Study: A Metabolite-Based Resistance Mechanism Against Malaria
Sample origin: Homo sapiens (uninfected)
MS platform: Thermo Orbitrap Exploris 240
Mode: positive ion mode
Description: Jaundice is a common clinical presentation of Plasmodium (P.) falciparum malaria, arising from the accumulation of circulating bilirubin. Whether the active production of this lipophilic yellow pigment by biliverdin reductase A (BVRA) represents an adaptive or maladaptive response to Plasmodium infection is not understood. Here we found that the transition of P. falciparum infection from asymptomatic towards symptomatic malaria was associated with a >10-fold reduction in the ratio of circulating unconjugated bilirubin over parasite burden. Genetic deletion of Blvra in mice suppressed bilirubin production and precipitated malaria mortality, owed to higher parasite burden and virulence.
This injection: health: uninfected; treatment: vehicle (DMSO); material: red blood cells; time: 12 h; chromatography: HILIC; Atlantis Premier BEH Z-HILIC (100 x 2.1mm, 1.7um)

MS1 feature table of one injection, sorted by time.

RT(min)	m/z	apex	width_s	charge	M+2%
10.01	225.126	3.1e5	12	1	-
10.01	148.073	2.7e5	8	-	-
10.01	207.014	2.4e5	14	-	-
10.01	315.127	2.2e5	10	-	-
10.01	151.047	1.8e5	8	-	-
10.01	152.031	1.8e5	9	-	-
10.01	495.133	1.5e5	8	-	-
10.01	349.065	1.3e5	10	-	-
10.01	337.109	1.2e5	10	-	-
10.01	293.145	8.4e4	6	-	-
10.01	167.021	8.4e4	11	-	-
10.01	331.092	7.0e4	11	-	-
10.02	101.071	2.8e5	9	-	-
10.02	371.046	1.5e5	11	-	-
10.02	477.161	1.2e5	8	-	-
10.02	373.042	6.3e4	11	-	-
10.04	270.192	1.2e5	12	-	-
10.04	244.022	8.6e4	13	-	-
10.06	233.078	7.7e4	30	-	-
10.07	194.117	4.1e5	11	-	-
10.09	146.165	5.5e5	4	-	-
10.09	133.060	5.0e5	4	-	-
10.09	113.107	4.4e5	5	-	-
10.09	114.091	1.4e5	237	-	-
10.09	117.138	9.6e4	119	-	-
10.10	118.086	4.7e5	9	-	-
10.10	115.123	4.3e5	17	1	-
10.10	184.180	2.5e5	171	-	-
10.10	182.165	1.8e5	28	-	-
10.10	143.154	1.4e5	129	-	-
10.13	88.075	2.6e5	21	-	-
10.16	113.107	4.7e5	7	-	-
10.18	177.024	3.5e5	7	-	-
10.18	191.139	2.1e5	9	1	-
10.18	890.822	6.6e4	6	-	-
10.19	146.165	5.8e5	9	-	-
10.19	118.086	5.0e5	6	-	-
10.19	106.050	4.4e5	4	-	-
10.19	194.117	4.3e5	6	-	-
10.19	72.081	2.7e5	8	-	-
10.19	192.998	1.6e5	11	-	-
10.19	331.060	8.0e4	8	-	-
10.19	321.033	6.7e4	8	-	-
10.22	494.811	8.5e4	9	-	-
10.22	318.025	8.2e4	6	-	-
10.24	87.055	2.4e5	9	-	-
10.24	284.106	1.6e5	8	-	-
10.24	171.016	6.7e4	6	-	-
10.24	343.015	6.5e4	8	-	-
10.24	155.042	6.4e4	7	-	-
10.27	118.086	5.1e5	9	-	-
10.27	115.123	4.2e5	7	-	-
10.27	263.082	3.7e5	9	1	-
10.27	97.076	9.1e4	317	-	-
10.27	198.129	8.0e4	10	-	-
10.27	104.107	7.0e4	13	-	-
10.27	75.093	7.0e4	219	-	-
10.27	88.039	6.8e4	9	-	-
10.29	72.081	2.7e5	5	-	-
10.29	247.108	1.5e5	9	-	-
10.29	110.057	1.2e5	8	-	-
10.29	156.149	9.7e4	135	-	-
10.30	113.107	4.5e5	7	-	-
10.36	114.066	4.9e5	11	-	-
10.38	146.165	4.7e5	7	-	-
10.41	114.066	4.6e5	4	-	-
10.41	72.081	2.5e5	30	-	-
10.43	130.159	2.8e5	93	-	-
10.44	182.165	1.9e5	109	-	-
10.46	195.154	7.6e4	9	-	-
10.52	114.066	4.5e5	7	-	-
10.60	114.066	4.4e5	18	-	-
10.61	115.123	4.2e5	31	-	-
10.63	255.101	4.9e5	8	1	4
10.63	113.107	4.7e5	94	-	-
10.63	323.144	3.5e5	8	1	-
10.63	157.133	1.0e5	238	-	-
10.64	230.113	6.3e5	8	1	-
10.64	344.091	9.5e4	7	-	-
10.75	274.092	5.7e5	7	1	-
10.75	314.084	1.5e5	7	1	-
10.75	292.102	1.1e5	8	1	-
10.81	102.127	2.8e5	306	-	-
10.81	190.979	6.5e4	191	-	-
10.83	220.066	7.1e4	7	-	-
10.84	148.060	5.7e5	4	-	-
10.84	118.086	4.3e5	31	-	-
10.84	159.076	3.3e5	7	1	-
10.84	112.087	3.3e5	13	-	-
10.84	198.085	3.0e5	7	1	-
10.87	194.117	3.8e5	4	-	-
10.87	494.811	8.9e4	6	-	-
10.91	344.227	7.9e4	331	-	-
10.92	72.081	2.5e5	30	-	-
10.94	194.117	4.2e5	4	-	-
10.94	203.150	2.0e5	6	-	-
10.94	214.058	1.6e5	5	-	-
10.95	374.301	1.5e5	19	1	-
10.95	370.052	1.1e5	18	-	-
10.95	207.998	9.3e4	11	-	-
